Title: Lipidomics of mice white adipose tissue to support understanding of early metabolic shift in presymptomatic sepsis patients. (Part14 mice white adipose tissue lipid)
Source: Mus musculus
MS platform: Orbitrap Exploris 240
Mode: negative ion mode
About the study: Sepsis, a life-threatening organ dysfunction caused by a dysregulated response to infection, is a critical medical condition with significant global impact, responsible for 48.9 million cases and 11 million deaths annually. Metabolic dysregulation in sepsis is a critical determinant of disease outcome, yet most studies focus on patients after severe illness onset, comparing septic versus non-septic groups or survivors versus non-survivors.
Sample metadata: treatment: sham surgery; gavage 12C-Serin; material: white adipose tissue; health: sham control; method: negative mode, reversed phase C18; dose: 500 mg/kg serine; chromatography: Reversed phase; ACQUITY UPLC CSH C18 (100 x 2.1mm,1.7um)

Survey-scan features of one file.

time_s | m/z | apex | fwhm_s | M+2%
487 | 223.028 | 1.2e6 | 8 | -
488 | 1021.197 | 5.3e6 | 10 | 83
491 | 764.523 | 1.5e6 | 10 | -
494 | 743.139 | 6.4e6 | 9 | 56
494 | 922.077 | 1.7e6 | 8 | 93
494 | 871.163 | 1.3e6 | 8 | -
494 | 903.152 | 9.6e5 | 8 | 67
494 | 932.105 | 2.4e6 | 7 | 66
495 | 797.604 | 5.3e6 | 9 | 14
495 | 947.181 | 2.2e6 | 8 | 65
495 | 869.165 | 1.2e6 | 9 | -
495 | 896.184 | 7.4e5 | 8 | 68
496 | 833.189 | 8.2e5 | 8 | 64
496 | 872.163 | 7.9e5 | 9 | 33
496 | 865.591 | 5.0e5 | 9 | -
498 | 714.507 | 3.3e6 | 9 | 11
500 | 215.868 | 5.9e5 | 142 | -
502 | 746.512 | 1.2e6 | 9 | 13
514 | 740.523 | 3.3e6 | 10 | 12
542 | 774.325 | 1.1e6 | 9 | 99
544 | 722.512 | 2.0e6 | 9 | 12
557 | 778.560 | 1.1e6 | 11 | 11
568 | 207.837 | 6.9e5 | 142 | -
569 | 205.840 | 6.7e5 | 142 | -
575 | 970.108 | 1.3e6 | 8 | -
575 | 980.135 | 6.9e5 | 8 | 98
576 | 972.106 | 1.4e6 | 8 | 57
576 | 961.212 | 7.9e5 | 8 | 65
576 | 962.077 | 5.9e5 | 8 | 80
577 | 804.575 | 1.5e6 | 13 | 14
587 | 582.510 | 1.1e6 | 9 | 9
592 | 854.591 | 1.0e6 | 11 | 15
592 | 790.539 | 7.6e5 | 10 | 16
593 | 830.591 | 4.9e5 | 14 | 15
601 | 726.306 | 6.0e5 | 10 | 39
603 | 724.309 | 6.5e5 | 9 | -
616 | 898.578 | 7.6e5 | 12 | 18
617 | 830.591 | 7.4e6 | 12 | 15
622 | 1025.161 | 5.8e5 | 9 | -
622 | 716.523 | 5.3e5 | 13 | 11
623 | 754.320 | 6.1e5 | 11 | -
623 | 760.354 | 7.9e5 | 10 | 65
623 | 679.496 | 7.0e5 | 9 | 11
623 | 1026.162 | 5.4e5 | 9 | -
624 | 750.325 | 1.8e6 | 9 | 98
635 | 1117.139 | 2.9e6 | 12 | -
635 | 1126.169 | 1.2e6 | 10 | -
635 | 743.139 | 8.1e5 | 9 | 60
635 | 1110.107 | 1.2e6 | 12 | -
635 | 202.079 | 1.1e6 | 11 | -
635 | 1142.086 | 5.3e5 | 13 | -
636 | 1095.216 | 3.6e6 | 10 | 92
636 | 313.078 | 1.3e6 | 9 | 15
636 | 1017.222 | 1.2e6 | 10 | 50
636 | 1015.223 | 9.6e5 | 9 | -
637 | 1025.252 | 5.4e6 | 9 | 87
637 | 239.060 | 1.2e6 | 10 | -
637 | 223.028 | 8.9e5 | 10 | -
637 | 1042.242 | 7.5e5 | 9 | 81
637 | 1106.110 | 5.0e6 | 12 | 63
637 | 1116.139 | 4.3e6 | 11 | -
637 | 1114.141 | 3.7e6 | 11 | -
637 | 1104.112 | 3.4e6 | 12 | -
637 | 766.539 | 2.8e6 | 10 | 13
637 | 1118.137 | 2.1e6 | 12 | 29
637 | 1124.170 | 1.3e6 | 11 | -
638 | 742.539 | 6.3e5 | 12 | 13
638 | 1127.177 | 6.2e5 | 10 | 21
638 | 1111.106 | 5.6e5 | 13 | -
659 | 206.973 | 3.6e6 | 18 | -
659 | 776.340 | 2.5e6 | 14 | 101
659 | 788.367 | 1.4e6 | 10 | -
659 | 249.978 | 1.0e6 | 5 | -
659 | 780.336 | 9.3e5 | 13 | -
659 | 239.949 | 7.2e5 | 5 | -
660 | 705.512 | 1.7e6 | 9 | 13
661 | 786.369 | 1.9e6 | 10 | -
661 | 469.781 | 1.0e6 | 4 | -
661 | 235.926 | 9.6e5 | 7 | -
661 | 773.499 | 9.0e5 | 11 | 13
661 | 777.473 | 7.0e5 | 9 | -
661 | 225.897 | 6.2e5 | 10 | -
661 | 789.370 | 6.1e5 | 10 | 17
661 | 796.398 | 5.2e5 | 5 | 38
664 | 742.539 | 2.4e6 | 11 | 12
665 | 219.845 | 8.3e5 | 151 | -
665 | 221.842 | 5.4e5 | 151 | -
757 | 726.325 | 7.0e5 | 13 | 100
759 | 1045.127 | 6.4e5 | 11 | -
760 | 1046.125 | 1.0e6 | 11 | 55
762 | 1044.126 | 7.4e5 | 12 | -
778 | 215.868 | 8.0e5 | 142 | -
778 | 207.837 | 7.8e5 | 147 | -
778 | 205.840 | 7.0e5 | 127 | -
778 | 225.897 | 5.8e5 | 3 | -
778 | 239.949 | 5.6e5 | 3 | -
778 | 217.866 | 5.4e5 | 141 | -
778 | 229.920 | 5.1e5 | 51 | -
787 | 1079.187 | 6.3e5 | 5 | 92
789 | 752.340 | 2.3e6 | 5 | 96
789 | 756.336 | 8.4e5 | 5 | 13
789 | 749.499 | 8.0e5 | 3 | 12
790 | 681.512 | 2.6e6 | 4 | 13
790 | 762.369 | 1.2e6 | 5 | 67
790 | 325.184 | 5.6e5 | 13 | -
790 | 680.515 | 5.4e5 | 4 | -
790 | 753.473 | 5.3e5 | 5 | -
791 | 593.122 | 5.4e5 | 5 | 38
792 | 1099.271 | 3.6e7 | 5 | 101
792 | 1180.128 | 4.7e6 | 4 | 69
792 | 1188.159 | 4.4e6 | 5 | 105
792 | 1089.242 | 3.8e6 | 4 | -
792 | 1169.241 | 3.6e6 | 3 | 83
792 | 1178.127 | 3.6e6 | 4 | -
792 | 1118.265 | 2.4e6 | 4 | 35
792 | 240.059 | 1.6e6 | 4 | -
792 | 1167.258 | 1.6e6 | 5 | -
792 | 203.087 | 1.5e6 | 5 | -
792 | 224.027 | 1.2e6 | 4 | -
792 | 297.047 | 6.1e5 | 5 | -
792 | 1125.268 | 5.3e5 | 3 | 105
793 | 239.060 | 1.0e7 | 5 | -
793 | 223.028 | 8.3e6 | 5 | -
793 | 202.079 | 5.3e6 | 4 | -
793 | 1091.241 | 4.7e6 | 4 | 55
793 | 313.078 | 4.2e6 | 4 | 14
793 | 1198.187 | 2.1e6 | 5 | -
793 | 1116.268 | 1.9e6 | 5 | -
793 | 387.097 | 1.8e6 | 5 | 19
793 | 225.025 | 1.1e6 | 4 | -
793 | 241.056 | 1.1e6 | 4 | -
793 | 1216.103 | 7.2e5 | 4 | 81
793 | 1240.137 | 6.2e5 | 4 | 54
793 | 1115.210 | 6.2e5 | 5 | -
794 | 1071.167 | 9.9e5 | 6 | -
794 | 1081.187 | 4.9e5 | 10 | -
794 | 965.195 | 7.1e6 | 4 | 84
794 | 875.144 | 2.6e6 | 4 | -
794 | 876.145 | 2.4e6 | 4 | -
794 | 877.144 | 2.2e6 | 4 | 20
794 | 1025.162 | 2.2e6 | 8 | 109
794 | 1072.167 | 1.2e6 | 6 | 57
794 | 1079.187 | 6.2e5 | 4 | -
795 | 744.555 | 1.8e6 | 5 | -
795 | 249.978 | 7.3e5 | 258 | -
795 | 1087.219 | 6.2e5 | 4 | -
795 | 803.105 | 5.5e5 | 4 | 61
796 | 707.527 | 2.3e6 | 4 | -
796 | 788.385 | 9.4e5 | 4 | 68
796 | 242.943 | 6.8e5 | 121 | -
796 | 706.530 | 5.6e5 | 3 | -
796 | 636.557 | 5.6e5 | 3 | -
796 | 491.359 | 5.3e5 | 6 | -
796 | 779.488 | 5.2e5 | 5 | -
796 | 1085.218 | 5.2e5 | 3 | -
796 | 778.356 | 1.4e6 | 5 | 101
796 | 775.516 | 5.3e5 | 3 | 16
797 | 1011.200 | 1.3e6 | 5 | 86
800 | 1080.188 | 5.1e5 | 5 | -
805 | 1011.200 | 1.6e6 | 7 | 75
806 | 1025.161 | 4.0e6 | 5 | 92
806 | 1139.154 | 9.2e5 | 5 | 104
806 | 1115.211 | 6.4e5 | 7 | -
808 | 951.233 | 8.5e5 | 3 | 79
811 | 965.195 | 5.4e6 | 4 | 85
811 | 1079.187 | 2.1e6 | 5 | 94
811 | 875.145 | 1.9e6 | 3 | 77
811 | 1102.087 | 1.3e6 | 3 | 49
811 | 1003.170 | 1.2e6 | 4 | 52
811 | 1100.089 | 1.1e6 | 4 | -
811 | 1001.171 | 1.1e6 | 4 | -
811 | 1028.193 | 8.1e5 | 3 | 100
811 | 1092.058 | 6.3e5 | 3 | 69
813 | 951.233 | 4.5e6 | 3 | 75
813 | 1019.221 | 1.7e6 | 3 | 81
813 | 943.203 | 8.7e5 | 3 | 42
813 | 942.206 | 8.1e5 | 3 | -
813 | 941.204 | 8.0e5 | 3 | -
815 | 1120.143 | 2.0e6 | 3 | 53
815 | 1118.145 | 1.4e6 | 3 | -
815 | 1110.116 | 9.3e5 | 3 | 80
815 | 1128.175 | 7.2e5 | 3 | 96
815 | 1109.249 | 6.8e5 | 3 | 92
815 | 878.143 | 6.0e5 | 4 | -
816 | 968.193 | 2.2e6 | 4 | -
816 | 875.145 | 1.6e6 | 4 | -
817 | 1011.200 | 1.2e6 | 4 | 96
817 | 1254.148 | 3.5e6 | 5 | 74
817 | 1252.149 | 2.1e6 | 5 | -
818 | 1173.290 | 2.1e7 | 3 | -
818 | 223.028 | 7.3e6 | 3 | -
818 | 239.060 | 6.3e6 | 3 | -
818 | 1165.260 | 3.5e6 | 4 | 57
818 | 313.078 | 3.2e6 | 3 | 13
818 | 1243.261 | 2.9e6 | 5 | 97
818 | 1163.262 | 2.6e6 | 4 | -
818 | 202.079 | 2.3e6 | 5 | -
818 | 1190.279 | 1.7e6 | 4 | 100
818 | 1272.208 | 1.5e6 | 4 | 106
818 | 227.494 | 1.2e6 | 3 | -
818 | 240.059 | 9.6e5 | 3 | -
818 | 224.027 | 7.6e5 | 3 | -
818 | 297.047 | 7.5e5 | 3 | -
818 | 241.057 | 7.0e5 | 3 | -
818 | 225.025 | 7.0e5 | 4 | -
818 | 387.097 | 6.5e5 | 3 | -
818 | 203.087 | 6.5e5 | 5 | -
818 | 1199.286 | 5.4e5 | 3 | 103
819 | 857.675 | 4.9e6 | 5 | 17
819 | 1264.177 | 3.6e6 | 5 | 54
819 | 1262.178 | 2.5e6 | 5 | -
819 | 1241.277 | 1.4e6 | 5 | -
819 | 925.662 | 1.1e6 | 4 | 17
820 | 831.659 | 3.6e6 | 5 | 16
820 | 815.178 | 1.2e6 | 3 | -
820 | 816.179 | 1.1e6 | 4 | 42
820 | 899.646 | 8.3e5 | 4 | -
820 | 743.139 | 8.2e5 | 4 | 53
821 | 1115.211 | 1.8e6 | 7 | 108
821 | 1026.162 | 1.2e6 | 8 | 66
821 | 1025.161 | 1.1e6 | 8 | -
821 | 657.512 | 7.4e5 | 3 | -
822 | 728.341 | 9.7e5 | 4 | 99
822 | 738.369 | 7.2e5 | 4 | 76
825 | 754.356 | 1.1e6 | 5 | 95
825 | 764.385 | 5.6e5 | 5 | 78
825 | 683.528 | 1.1e6 | 4 | 11
828 | 815.178 | 2.4e6 | 4 | 66
828 | 593.122 | 1.4e6 | 4 | 41
828 | 905.228 | 1.3e6 | 4 | 73
828 | 1019.221 | 9.2e5 | 4 | 81
828 | 1027.161 | 7.9e5 | 3 | -
828 | 743.139 | 5.3e5 | 4 | 57
828 | 943.203 | 5.0e5 | 4 | 43
828 | 780.372 | 9.8e5 | 5 | 102
828 | 709.543 | 7.7e5 | 4 | 12
828 | 790.400 | 5.4e5 | 5 | 65
832 | 965.195 | 7.4e5 | 4 | -
832 | 967.194 | 6.7e5 | 3 | -
836 | 690.604 | 1.7e6 | 4 | 11
836 | 680.575 | 5.7e5 | 4 | -
837 | 1247.309 | 1.4e7 | 3 | -
837 | 223.028 | 3.6e6 | 3 | -
837 | 1328.167 | 3.2e6 | 5 | 78
837 | 1239.279 | 3.0e6 | 3 | 60
837 | 313.078 | 2.9e6 | 3 | 12
837 | 239.060 | 2.7e6 | 3 | -
837 | 1317.281 | 2.3e6 | 5 | 101
837 | 1336.197 | 2.0e6 | 5 | -
837 | 1326.168 | 1.9e6 | 5 | -
837 | 1237.280 | 1.8e6 | 3 | -
837 | 202.079 | 1.8e6 | 4 | -
837 | 743.139 | 1.6e6 | 3 | 50
837 | 1264.298 | 1.4e6 | 3 | -
837 | 966.195 | 1.4e6 | 3 | 45
837 | 1055.244 | 1.2e6 | 3 | 92
837 | 965.194 | 1.2e6 | 4 | -
837 | 664.588 | 1.1e6 | 3 | 10
837 | 1315.295 | 8.3e5 | 5 | -
837 | 297.047 | 7.8e5 | 3 | -
837 | 1025.161 | 7.7e5 | 4 | -
838 | 1026.163 | 8.3e5 | 4 | 57
838 | 1346.226 | 7.6e5 | 4 | -
838 | 1115.212 | 1.6e6 | 5 | 104
839 | 845.675 | 2.2e6 | 5 | 16
839 | 913.662 | 5.0e5 | 4 | 14
840 | 1192.164 | 7.8e5 | 3 | -
840 | 1194.162 | 1.2e6 | 3 | 66
844 | 1055.245 | 9.0e5 | 4 | 102
844 | 1169.238 | 5.1e5 | 5 | 98
848 | 1025.161 | 5.5e5 | 7 | 95
853 | 1321.328 | 8.8e6 | 3 | -
853 | 223.028 | 3.0e6 | 3 | -
853 | 1402.185 | 2.6e6 | 5 | 76
853 | 1313.298 | 2.2e6 | 3 | 63
853 | 239.060 | 1.7e6 | 3 | -
853 | 313.078 | 1.4e6 | 3 | 17
853 | 1400.186 | 1.3e6 | 5 | -
853 | 1311.299 | 1.3e6 | 3 | -
853 | 1338.317 | 1.0e6 | 3 | -
853 | 1420.246 | 5.7e5 | 5 | -
854 | 1391.303 | 1.8e6 | 5 | 97
854 | 1410.217 | 1.5e6 | 5 | -
854 | 1389.314 | 8.8e5 | 4 | -
854 | 202.079 | 8.6e5 | 5 | -
855 | 678.604 | 7.2e5 | 4 | -
855 | 859.690 | 1.8e6 | 5 | 16
857 | 685.543 | 8.3e5 | 4 | 10
857 | 756.372 | 8.2e5 | 5 | 94
857 | 766.401 | 7.4e5 | 5 | 69
859 | 1278.210 | 6.1e5 | 3 | 46
860 | 1268.179 | 9.4e5 | 4 | 74
860 | 1266.179 | 5.4e5 | 3 | -
864 | 682.591 | 8.2e5 | 4 | 41
865 | 692.620 | 2.0e6 | 4 | 13
865 | 709.610 | 6.0e5 | 4 | 12
866 | 666.604 | 7.6e5 | 4 | 11
869 | 1395.347 | 4.9e6 | 3 | -
869 | 223.028 | 2.2e6 | 3 | -
869 | 1476.205 | 1.9e6 | 5 | 82
869 | 1387.317 | 1.3e6 | 3 | 68
869 | 1465.323 | 1.3e6 | 4 | 87
869 | 239.060 | 1.2e6 | 3 | -
869 | 1474.207 | 9.8e5 | 5 | -
869 | 1484.235 | 9.0e5 | 5 | -
869 | 1385.318 | 7.1e5 | 3 | -
869 | 313.078 | 6.2e5 | 4 | 12
869 | 1412.335 | 6.1e5 | 4 | -
869 | 202.079 | 6.1e5 | 7 | -
869 | 1463.334 | 5.9e5 | 4 | -
871 | 692.620 | 7.1e5 | 4 | -
877 | 1342.200 | 9.9e5 | 3 | 76
877 | 1340.199 | 5.5e5 | 3 | -
882 | 1469.366 | 2.5e6 | 3 | -
882 | 223.028 | 1.5e6 | 4 | -
882 | 239.060 | 6.4e5 | 4 | -
882 | 680.620 | 5.5e5 | 3 | 12
888 | 784.403 | 5.7e5 | 5 | 103
892 | 1416.220 | 6.7e5 | 3 | 84
894 | 223.028 | 8.0e5 | 4 | -
896 | 694.635 | 5.8e5 | 4 | 12
906 | 223.028 | 5.2e5 | 4 | -
1260 | 371.901 | 5.0e5 | 7 | -
1261 | 235.926 | 1.1e6 | 10 | -
1262 | 248.960 | 1.9e6 | 10 | -
1262 | 316.948 | 1.8e6 | 8 | 2
1262 | 362.941 | 1.2e6 | 7 | 15
1262 | 384.935 | 1.1e6 | 7 | -
1262 | 588.897 | 1.1e6 | 7 | 5
1262 | 202.079 | 9.8e5 | 8 | -
1262 | 294.953 | 8.5e5 | 9 | 14
1262 | 656.885 | 8.3e5 | 5 | -
1262 | 724.872 | 5.1e5 | 7 | -
1262 | 452.922 | 1.2e6 | 7 | 5
1262 | 520.910 | 1.0e6 | 7 | 6
1262 | 514.893 | 4.9e5 | 9 | -
1263 | 226.966 | 8.9e5 | 11 | 16
1263 | 582.880 | 6.4e5 | 7 | -
1264 | 378.918 | 6.7e5 | 12 | -
1267 | 242.943 | 5.6e5 | 27 | -
